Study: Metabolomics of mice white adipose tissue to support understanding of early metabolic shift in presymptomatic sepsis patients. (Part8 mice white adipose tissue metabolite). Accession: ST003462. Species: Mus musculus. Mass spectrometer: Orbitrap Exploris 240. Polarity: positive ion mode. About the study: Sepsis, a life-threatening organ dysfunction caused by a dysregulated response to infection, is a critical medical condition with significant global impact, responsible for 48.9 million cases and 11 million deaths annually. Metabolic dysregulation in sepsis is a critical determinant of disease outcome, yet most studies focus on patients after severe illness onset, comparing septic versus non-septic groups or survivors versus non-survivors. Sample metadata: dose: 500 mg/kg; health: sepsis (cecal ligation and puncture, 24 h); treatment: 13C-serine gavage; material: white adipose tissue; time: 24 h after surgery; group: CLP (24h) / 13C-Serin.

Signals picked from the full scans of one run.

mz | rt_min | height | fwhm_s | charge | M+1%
304.175 | 5.89 | 2.0e5 | 8 | - | -
362.759 | 5.89 | 1.8e5 | 3 | - | -
508.611 | 5.89 | 1.7e5 | 3 | 3 | 83
252.109 | 5.89 | 1.5e5 | 5 | - | -
483.516 | 5.89 | 1.4e5 | 3 | - | -
256.850 | 5.90 | 8.7e5 | 3 | 3 | 63
364.719 | 5.90 | 3.4e5 | 3 | 2 | 46
556.345 | 5.90 | 3.1e5 | 3 | - | -
554.760 | 5.90 | 2.8e5 | 3 | - | -
329.206 | 5.90 | 2.7e5 | 3 | - | -
447.210 | 5.90 | 2.4e5 | 3 | - | -
304.187 | 5.90 | 1.6e5 | 5 | - | -
281.099 | 5.91 | 9.1e5 | 3 | - | -
595.302 | 5.91 | 6.5e5 | 3 | 2 | 70
269.160 | 5.91 | 3.4e5 | 3 | - | -
407.265 | 5.91 | 3.1e5 | 3 | - | -
135.102 | 5.91 | 2.1e5 | 3 | - | -
792.048 | 5.91 | 2.1e5 | 3 | - | -
660.375 | 5.91 | 2.1e5 | 3 | - | -
660.208 | 5.91 | 1.9e5 | 4 | 3 | 136
333.192 | 5.91 | 1.6e5 | 3 | - | -
117.091 | 5.91 | 1.5e5 | 3 | - | -
331.198 | 5.91 | 1.4e5 | 3 | - | -
253.128 | 5.92 | 1.3e6 | 3 | - | -
501.754 | 5.92 | 5.4e5 | 3 | 2 | 51
270.155 | 5.92 | 3.3e5 | 3 | - | -
792.249 | 5.92 | 2.5e5 | 3 | - | -
792.450 | 5.92 | 2.1e5 | 3 | - | -
389.204 | 5.92 | 1.7e5 | 5 | - | -
422.240 | 5.94 | 9.7e5 | 3 | 2 | 39
293.191 | 5.94 | 5.8e5 | 3 | - | -
258.170 | 5.94 | 4.9e5 | 3 | - | -
85.065 | 5.94 | 4.4e5 | 3 | - | -
276.181 | 5.94 | 4.1e5 | 3 | - | -
242.666 | 5.94 | 3.5e5 | 2 | - | -
279.198 | 5.94 | 3.3e5 | 3 | - | -
585.375 | 5.94 | 3.0e5 | 3 | - | -
315.713 | 5.94 | 2.8e5 | 3 | - | -
308.197 | 5.94 | 2.7e5 | 3 | - | -
487.781 | 5.94 | 1.7e5 | 3 | - | -
623.323 | 5.94 | 1.6e5 | 3 | - | -
437.251 | 5.94 | 1.6e5 | 3 | - | -
152.071 | 5.94 | 1.3e5 | 3 | - | -
344.211 | 5.95 | 1.1e6 | 3 | 2 | 33
345.145 | 5.95 | 5.0e5 | 3 | - | -
569.791 | 5.95 | 3.4e5 | 3 | 2 | 50
536.246 | 5.95 | 3.4e5 | 3 | - | -
159.102 | 5.95 | 3.3e5 | 3 | - | -
278.117 | 5.95 | 3.0e5 | 3 | - | -
95.060 | 5.95 | 2.4e5 | 5 | - | -
376.187 | 5.95 | 2.2e5 | 3 | - | -
264.188 | 5.95 | 1.9e5 | 3 | - | -
490.768 | 5.95 | 1.8e5 | 3 | - | -
491.018 | 5.95 | 1.7e5 | 3 | - | -
654.356 | 5.95 | 1.3e5 | 4 | - | -
313.122 | 5.96 | 9.7e5 | 3 | 1 | 15
755.077 | 5.96 | 4.1e5 | 3 | 3 | 89
253.152 | 5.96 | 3.6e5 | 3 | - | -
388.219 | 5.96 | 3.6e5 | 3 | - | -
566.560 | 5.96 | 3.3e5 | 3 | - | -
566.810 | 5.96 | 2.4e5 | 3 | - | -
440.256 | 5.96 | 1.8e5 | 3 | - | -
250.093 | 5.97 | 1.4e6 | 3 | - | -
361.198 | 5.97 | 6.9e5 | 3 | - | -
526.361 | 5.97 | 5.7e5 | 4 | 2 | 67
351.243 | 5.97 | 5.4e5 | 4 | 3 | 55
199.144 | 5.97 | 5.4e5 | 3 | - | -
310.174 | 5.97 | 4.9e5 | 3 | - | -
735.055 | 5.97 | 3.5e5 | 3 | 3 | 119
344.228 | 5.97 | 3.3e5 | 3 | - | -
663.143 | 5.97 | 3.2e5 | 3 | 2 | 49
436.217 | 5.97 | 3.0e5 | 3 | - | -
551.795 | 5.97 | 3.0e5 | 3 | - | -
373.281 | 5.97 | 2.9e5 | 3 | - | -
338.698 | 5.97 | 2.7e5 | 3 | - | -
400.233 | 5.97 | 2.7e5 | 3 | - | -
662.893 | 5.97 | 2.5e5 | 3 | 2 | 111
530.716 | 5.97 | 2.4e5 | 3 | - | -
354.687 | 5.97 | 2.0e5 | 3 | - | -
419.760 | 5.97 | 1.3e5 | 3 | - | -
336.203 | 5.98 | 4.4e5 | 3 | - | -
473.572 | 5.98 | 4.1e5 | 3 | 3 | 76
165.112 | 5.98 | 3.9e5 | 3 | - | -
831.421 | 5.98 | 3.9e5 | 3 | 1 | 44
537.267 | 5.98 | 2.5e5 | 3 | 2 | 79
471.256 | 5.98 | 2.1e5 | 3 | - | -
103.075 | 5.98 | 1.8e5 | 4 | - | -
197.128 | 5.98 | 1.7e5 | 4 | - | -
334.161 | 5.98 | 1.6e5 | 3 | - | -
717.625 | 5.98 | 1.5e5 | 3 | - | -
853.405 | 5.98 | 1.3e5 | 3 | - | -
643.360 | 5.99 | 8.1e5 | 3 | 2 | 79
429.242 | 5.99 | 6.5e5 | 3 | - | -
283.126 | 5.99 | 3.7e5 | 3 | - | -
443.790 | 5.99 | 3.0e5 | 3 | 2 | 61
517.305 | 5.99 | 2.8e5 | 3 | - | -
436.782 | 5.99 | 2.8e5 | 3 | - | -
709.855 | 5.99 | 2.6e5 | 4 | 2 | 62
648.831 | 5.99 | 2.0e5 | 3 | - | -
572.339 | 5.99 | 1.9e5 | 3 | - | -
429.911 | 5.99 | 1.8e5 | 2 | - | -
183.149 | 5.99 | 1.7e5 | 3 | - | -
766.311 | 5.99 | 1.6e5 | 3 | - | -
574.310 | 5.99 | 1.6e5 | 3 | - | -
610.821 | 5.99 | 1.5e5 | 3 | - | -
360.213 | 5.99 | 1.5e5 | 6 | - | -
401.287 | 5.99 | 1.4e5 | 3 | - | -
233.150 | 6.00 | 1.4e6 | 3 | - | -
133.086 | 6.00 | 1.3e6 | 3 | - | -
462.238 | 6.00 | 1.1e6 | 3 | - | -
225.121 | 6.00 | 9.7e5 | 3 | - | -
261.131 | 6.00 | 7.5e5 | 3 | - | -
89.060 | 6.00 | 6.8e5 | 3 | - | -
177.112 | 6.00 | 4.0e5 | 3 | - | -
658.341 | 6.00 | 3.6e5 | 3 | - | -
503.830 | 6.00 | 3.2e5 | 3 | - | -
870.427 | 6.00 | 3.0e5 | 3 | 2 | 153
766.456 | 6.00 | 2.8e5 | 3 | - | -
766.741 | 6.00 | 2.7e5 | 3 | - | -
451.248 | 6.00 | 2.4e5 | 3 | - | -
451.265 | 6.00 | 2.0e5 | 2 | - | -
766.599 | 6.00 | 2.0e5 | 3 | - | -
670.899 | 6.00 | 1.8e5 | 3 | - | -
823.871 | 6.00 | 1.6e5 | 3 | - | -
766.884 | 6.00 | 1.6e5 | 3 | - | -
670.776 | 6.00 | 1.6e5 | 3 | - | -
787.623 | 6.00 | 1.5e5 | 3 | 3 | 95
507.268 | 6.00 | 1.4e5 | 3 | - | -
670.649 | 6.00 | 1.4e5 | 3 | 2 | 88
476.624 | 6.02 | 9.6e5 | 3 | 3 | 67
267.134 | 6.02 | 6.6e5 | 3 | - | -
714.433 | 6.02 | 6.4e5 | 3 | 2 | 81
269.095 | 6.02 | 5.4e5 | 3 | - | -
685.616 | 6.02 | 4.4e5 | 3 | - | -
362.759 | 6.02 | 3.2e5 | 2 | - | -
251.106 | 6.02 | 2.9e5 | 3 | - | -
685.364 | 6.02 | 2.7e5 | 2 | 2 | 121
671.026 | 6.02 | 2.3e5 | 3 | - | -
501.303 | 6.02 | 1.8e5 | 3 | - | -
359.229 | 6.02 | 1.7e5 | 5 | - | -
523.805 | 6.03 | 1.4e6 | 3 | 2 | 49
178.134 | 6.03 | 3.7e5 | 3 | - | -
219.134 | 6.03 | 2.8e5 | 3 | - | -
689.054 | 6.03 | 2.3e5 | 3 | - | -
304.187 | 6.03 | 2.2e5 | 2 | - | -
826.662 | 6.03 | 2.2e5 | 3 | - | -
375.767 | 6.03 | 1.9e5 | 3 | - | -
306.148 | 6.03 | 1.8e5 | 3 | - | -
602.998 | 6.03 | 1.7e5 | 2 | - | -
201.123 | 6.03 | 1.6e5 | 4 | - | -
700.727 | 6.03 | 1.4e5 | 3 | - | -
645.830 | 6.03 | 1.3e5 | 3 | - | -
302.207 | 6.04 | 1.2e6 | 3 | 1 | 13
575.817 | 6.04 | 4.5e5 | 3 | 2 | 51
648.689 | 6.04 | 4.1e5 | 3 | 3 | 118
324.189 | 6.04 | 3.3e5 | 3 | - | -
517.946 | 6.04 | 3.0e5 | 3 | 3 | 86
213.160 | 6.04 | 2.9e5 | 5 | - | -
490.269 | 6.04 | 2.9e5 | 4 | 2 | 52
373.245 | 6.04 | 2.8e5 | 3 | - | -
616.666 | 6.04 | 2.6e5 | 3 | 3 | 103
653.796 | 6.04 | 2.5e5 | 3 | - | -
334.140 | 6.04 | 2.1e5 | 3 | - | -
157.084 | 6.04 | 2.0e5 | 7 | - | -
436.709 | 6.04 | 2.0e5 | 4 | - | -
434.249 | 6.05 | 2.7e5 | 3 | - | -
640.371 | 6.05 | 2.5e5 | 3 | - | -
296.158 | 6.05 | 2.0e5 | 3 | - | -
449.261 | 6.05 | 1.9e5 | 5 | - | -
446.739 | 6.05 | 1.6e5 | 3 | 2 | 49
636.892 | 6.05 | 1.5e5 | 3 | - | -
728.095 | 6.05 | 1.4e5 | 3 | 3 | 131
410.227 | 6.06 | 1.0e6 | 3 | - | -
553.298 | 6.06 | 4.7e5 | 3 | 2 | 73
292.133 | 6.06 | 4.3e5 | 3 | - | -
257.093 | 6.06 | 4.2e5 | 3 | - | -
313.186 | 6.06 | 3.5e5 | 4 | - | -
632.684 | 6.06 | 3.4e5 | 3 | 3 | 112
570.348 | 6.06 | 2.8e5 | 3 | - | -
321.111 | 6.06 | 2.7e5 | 3 | - | -
148.060 | 6.06 | 2.2e5 | 3 | - | -
330.212 | 6.06 | 1.6e5 | 4 | - | -
732.435 | 6.06 | 1.5e5 | 3 | 3 | 66
218.085 | 6.06 | 1.5e5 | 3 | - | -
620.304 | 6.06 | 1.3e5 | 3 | - | -
375.187 | 6.06 | 1.3e5 | 3 | - | -
822.736 | 6.07 | 1.2e6 | 3 | 3 | 121
453.258 | 6.07 | 9.2e5 | 3 | 2 | 46
617.554 | 6.07 | 6.5e5 | 3 | - | -
771.154 | 6.07 | 6.3e5 | 3 | 2 | 52
617.805 | 6.07 | 5.4e5 | 2 | - | -
643.342 | 6.07 | 3.7e5 | 3 | 1 | 39
770.905 | 6.07 | 3.7e5 | 3 | 2 | 140
350.174 | 6.07 | 3.1e5 | 3 | - | -
600.851 | 6.07 | 2.7e5 | 3 | - | -
260.160 | 6.07 | 2.5e5 | 2 | - | -
757.694 | 6.07 | 2.3e5 | 3 | - | -
442.267 | 6.07 | 2.0e5 | 3 | - | -
618.055 | 6.07 | 2.0e5 | 3 | - | -
430.303 | 6.07 | 1.8e5 | 3 | - | -
456.767 | 6.07 | 1.6e5 | 3 | - | -
404.920 | 6.08 | 1.2e6 | 3 | 3 | 69
469.277 | 6.08 | 6.0e5 | 3 | - | -
356.211 | 6.08 | 5.1e5 | 3 | - | -
135.102 | 6.08 | 4.7e5 | 6 | - | -
460.277 | 6.08 | 4.4e5 | 3 | - | -
434.780 | 6.08 | 4.4e5 | 5 | - | -
117.091 | 6.08 | 3.3e5 | 7 | - | -
515.282 | 6.08 | 2.9e5 | 3 | - | -
535.801 | 6.08 | 2.2e5 | 3 | - | -
616.691 | 6.08 | 2.1e5 | 3 | - | -
657.339 | 6.08 | 2.1e5 | 3 | 2 | 61
244.154 | 6.08 | 2.0e5 | 3 | - | -
715.728 | 6.08 | 1.8e5 | 2 | - | -
361.209 | 6.08 | 1.6e5 | 3 | - | -
635.897 | 6.08 | 1.4e5 | 4 | - | -
302.219 | 6.09 | 1.3e6 | 3 | - | -
563.666 | 6.09 | 1.2e6 | 3 | 3 | 93
302.111 | 6.09 | 7.3e5 | 3 | - | -
423.001 | 6.09 | 5.0e5 | 3 | - | -
371.229 | 6.09 | 4.6e5 | 3 | - | -
532.283 | 6.09 | 4.4e5 | 3 | 2 | 68
386.719 | 6.09 | 3.9e5 | 3 | - | -
263.103 | 6.09 | 3.8e5 | 3 | - | -
690.629 | 6.09 | 3.5e5 | 4 | - | -
523.940 | 6.09 | 2.7e5 | 3 | - | -
614.341 | 6.09 | 2.7e5 | 3 | 3 | 84
445.241 | 6.09 | 1.5e5 | 4 | - | -
647.679 | 6.09 | 1.5e5 | 3 | 3 | 164
571.286 | 6.10 | 1.3e6 | 3 | 2 | 67
714.680 | 6.10 | 1.3e6 | 3 | 3 | 113
641.818 | 6.10 | 7.6e5 | 3 | 2 | 53
406.901 | 6.10 | 7.1e5 | 3 | 3 | 68
407.265 | 6.10 | 5.5e5 | 3 | - | -
494.273 | 6.10 | 5.4e5 | 3 | - | -
377.186 | 6.10 | 4.2e5 | 3 | - | -
740.439 | 6.10 | 3.8e5 | 3 | - | -
430.266 | 6.10 | 3.5e5 | 3 | - | -
350.217 | 6.10 | 3.0e5 | 3 | - | -
666.832 | 6.10 | 2.8e5 | 4 | 2 | 64
863.510 | 6.10 | 2.6e5 | 3 | 3 | 78
441.259 | 6.10 | 2.5e5 | 3 | - | -
740.582 | 6.10 | 2.4e5 | 3 | - | -
863.343 | 6.10 | 2.2e5 | 3 | 3 | 107
740.152 | 6.10 | 2.2e5 | 4 | - | -
318.203 | 6.10 | 1.4e5 | 3 | - | -
391.235 | 6.10 | 1.3e5 | 3 | - | -
274.213 | 6.11 | 7.4e5 | 3 | - | -
690.380 | 6.11 | 7.2e5 | 4 | 2 | 67
332.218 | 6.11 | 6.8e5 | 3 | - | -
594.843 | 6.11 | 6.5e5 | 3 | 2 | 60
507.245 | 6.11 | 3.4e5 | 2 | - | -
223.117 | 6.11 | 3.4e5 | 4 | - | -
740.296 | 6.11 | 3.1e5 | 3 | - | -
697.881 | 6.11 | 3.0e5 | 3 | - | -
277.118 | 6.11 | 2.9e5 | 3 | - | -
933.785 | 6.11 | 2.3e5 | 3 | - | -
316.127 | 6.11 | 2.1e5 | 3 | - | -
461.333 | 6.11 | 1.9e5 | 4 | - | -
551.972 | 6.11 | 1.8e5 | 3 | 3 | 119
574.329 | 6.13 | 8.7e5 | 3 | 2 | 61
451.267 | 6.13 | 7.9e5 | 3 | - | -
497.277 | 6.13 | 7.4e5 | 4 | 2 | 47
559.324 | 6.13 | 6.2e5 | 3 | - | -
568.338 | 6.13 | 5.5e5 | 3 | 3 | 125
502.290 | 6.13 | 5.5e5 | 3 | - | -
426.505 | 6.13 | 4.7e5 | 3 | 2 | 54
272.653 | 6.13 | 4.7e5 | 3 | - | -
715.640 | 6.13 | 4.7e5 | 3 | - | -
426.756 | 6.13 | 4.1e5 | 3 | - | -
584.837 | 6.13 | 3.9e5 | 3 | - | -
584.586 | 6.13 | 3.5e5 | 3 | 2 | 93
222.149 | 6.13 | 3.2e5 | 3 | - | -
715.391 | 6.13 | 3.0e5 | 3 | 2 | 108
383.221 | 6.13 | 2.5e5 | 3 | - | -
779.112 | 6.13 | 2.5e5 | 3 | 3 | 154
725.400 | 6.13 | 2.0e5 | 3 | - | -
733.650 | 6.13 | 1.8e5 | 3 | - | -
433.302 | 6.13 | 1.8e5 | 3 | - | -
326.168 | 6.13 | 1.7e5 | 3 | - | -
95.085 | 6.13 | 1.5e5 | 6 | - | -
177.112 | 6.13 | 1.5e5 | 9 | - | -
396.177 | 6.13 | 1.4e5 | 7 | - | -
733.899 | 6.13 | 1.3e5 | 3 | - | -
223.108 | 6.14 | 7.6e5 | 3 | - | -
225.121 | 6.14 | 6.1e5 | 5 | - | -
379.250 | 6.14 | 5.7e5 | 3 | - | -
570.305 | 6.14 | 5.1e5 | 3 | 3 | 112
290.171 | 6.14 | 4.2e5 | 3 | - | -
348.177 | 6.14 | 4.1e5 | 3 | - | -
466.266 | 6.14 | 3.7e5 | 3 | - | -
714.853 | 6.14 | 3.2e5 | 3 | - | -
313.186 | 6.14 | 2.9e5 | 3 | - | -
158.118 | 6.14 | 2.3e5 | 5 | - | -
619.372 | 6.14 | 2.0e5 | 5 | 2 | 67
667.951 | 6.14 | 1.6e5 | 4 | 2 | 49
396.213 | 6.14 | 1.5e5 | 3 | - | -
902.319 | 6.14 | 1.5e5 | 3 | - | -
276.134 | 6.15 | 9.1e5 | 3 | - | -
640.839 | 6.15 | 8.1e5 | 3 | 2 | 58
401.251 | 6.15 | 7.7e5 | 3 | - | -
320.161 | 6.15 | 4.7e5 | 3 | - | -
474.293 | 6.15 | 4.5e5 | 3 | - | -
598.016 | 6.15 | 4.5e5 | 3 | 3 | 139
203.139 | 6.15 | 4.4e5 | 3 | - | -
637.354 | 6.15 | 4.4e5 | 3 | 3 | 78
449.015 | 6.15 | 4.1e5 | 3 | - | -
877.435 | 6.15 | 4.1e5 | 3 | 2 | 86
448.764 | 6.15 | 3.7e5 | 3 | - | -
307.697 | 6.15 | 3.5e5 | 3 | - | -
522.302 | 6.15 | 3.3e5 | 3 | - | -
563.796 | 6.15 | 3.2e5 | 3 | 2 | 64
419.244 | 6.15 | 3.2e5 | 3 | - | -
722.891 | 6.15 | 3.1e5 | 3 | 2 | 95
113.096 | 6.15 | 2.6e5 | 6 | - | -
614.387 | 6.15 | 2.5e5 | 3 | - | -
621.352 | 6.15 | 2.4e5 | 2 | - | -
150.058 | 6.15 | 2.4e5 | 6 | - | -
634.897 | 6.15 | 2.2e5 | 3 | - | -
537.306 | 6.15 | 2.0e5 | 3 | - | -
745.409 | 6.15 | 1.7e5 | 3 | - | -
603.598 | 6.15 | 1.3e5 | 3 | - | -
227.079 | 6.16 | 9.5e5 | 3 | - | -
314.181 | 6.16 | 8.6e5 | 3 | - | -
297.154 | 6.16 | 7.0e5 | 3 | - | -
388.234 | 6.16 | 6.9e5 | 3 | - | -
262.119 | 6.16 | 6.1e5 | 3 | - | -
352.187 | 6.16 | 5.7e5 | 3 | - | -
545.818 | 6.16 | 4.4e5 | 3 | - | -
199.058 | 6.16 | 4.3e5 | 5 | - | -
302.207 | 6.16 | 3.8e5 | 3 | - | -
508.275 | 6.16 | 3.4e5 | 3 | - | -
305.022 | 6.16 | 2.7e5 | 3 | - | -
445.636 | 6.16 | 2.6e5 | 7 | 3 | 88
331.197 | 6.16 | 2.0e5 | 7 | - | -
568.290 | 6.16 | 1.9e5 | 3 | - | -
245.091 | 6.16 | 1.7e5 | 3 | - | -
416.250 | 6.16 | 1.7e5 | 4 | - | -
141.091 | 6.16 | 1.4e5 | 3 | - | -
251.137 | 6.16 | 1.3e5 | 11 | - | -
387.272 | 6.17 | 1.4e6 | 3 | 1 | 21
253.152 | 6.17 | 7.2e5 | 6 | - | -
554.797 | 6.17 | 6.9e5 | 3 | 2 | 53
721.411 | 6.17 | 6.7e5 | 3 | 2 | 83
387.296 | 6.17 | 6.4e5 | 3 | - | -
669.382 | 6.17 | 4.5e5 | 3 | 3 | 86
708.077 | 6.18 | 1.3e6 | 3 | 3 | 113
247.165 | 6.18 | 9.3e5 | 3 | - | -
546.609 | 6.18 | 7.0e5 | 3 | 3 | 88
531.310 | 6.18 | 6.1e5 | 3 | 2 | 61
531.560 | 6.18 | 5.8e5 | 3 | - | -
363.219 | 6.18 | 4.4e5 | 3 | - | -
827.741 | 6.18 | 4.0e5 | 3 | 3 | 75
550.334 | 6.18 | 3.8e5 | 3 | - | -
819.410 | 6.18 | 3.4e5 | 3 | - | -
861.422 | 6.18 | 2.4e5 | 4 | - | -
545.278 | 6.18 | 1.5e5 | 3 | - | -
117.055 | 6.19 | 1.2e6 | 4 | - | -
274.176 | 6.19 | 1.1e6 | 3 | - | -
259.105 | 6.19 | 7.6e5 | 4 | - | -
541.650 | 6.19 | 7.4e5 | 2 | - | -
192.069 | 6.19 | 7.2e5 | 3 | - | -
374.872 | 6.19 | 6.3e5 | 3 | - | -
346.180 | 6.19 | 6.2e5 | 3 | - | -
185.128 | 6.19 | 6.0e5 | 3 | - | -
144.066 | 6.19 | 5.5e5 | 3 | - | -
209.138 | 6.19 | 4.9e5 | 3 | - | -
329.224 | 6.19 | 3.6e5 | 3 | - | -
542.319 | 6.19 | 3.5e5 | 3 | - | -
174.058 | 6.19 | 3.0e5 | 3 | - | -
443.717 | 6.19 | 1.9e5 | 3 | - | -
418.230 | 6.19 | 1.3e5 | 3 | - | -
166.086 | 6.20 | 1.2e6 | 3 | - | -
289.116 | 6.20 | 7.9e5 | 3 | - | -
636.708 | 6.20 | 7.3e5 | 3 | - | -
296.158 | 6.20 | 6.7e5 | 3 | - | -
545.893 | 6.20 | 4.8e5 | 3 | - | -
561.805 | 6.20 | 4.7e5 | 3 | 2 | 48
954.809 | 6.20 | 4.5e5 | 3 | 2 | 97
478.033 | 6.20 | 3.8e5 | 4 | - | -
589.986 | 6.20 | 3.5e5 | 3 | 3 | 74
958.061 | 6.20 | 2.8e5 | 3 | - | -
539.290 | 6.20 | 2.6e5 | 3 | - | -
661.968 | 6.20 | 2.5e5 | 4 | - | -
632.541 | 6.20 | 2.5e5 | 3 | - | -
332.128 | 6.20 | 2.5e5 | 3 | - | -
478.158 | 6.20 | 1.9e5 | 4 | - | -
529.346 | 6.20 | 1.8e5 | 3 | - | -
649.681 | 6.20 | 1.3e5 | 3 | - | -
548.182 | 6.21 | 1.4e6 | 4 | - | -
548.039 | 6.21 | 1.3e6 | 3 | - | -
373.245 | 6.21 | 1.2e6 | 3 | - | -
569.312 | 6.21 | 1.1e6 | 3 | 2 | 50
457.254 | 6.21 | 1.1e6 | 3 | 3 | 77
766.851 | 6.21 | 9.5e5 | 3 | - | -
546.037 | 6.21 | 9.3e5 | 3 | - | -
764.248 | 6.21 | 9.0e5 | 3 | - | -
546.180 | 6.21 | 8.7e5 | 3 | - | -
764.048 | 6.21 | 8.6e5 | 5 | - | -
767.052 | 6.21 | 8.2e5 | 4 | - | -
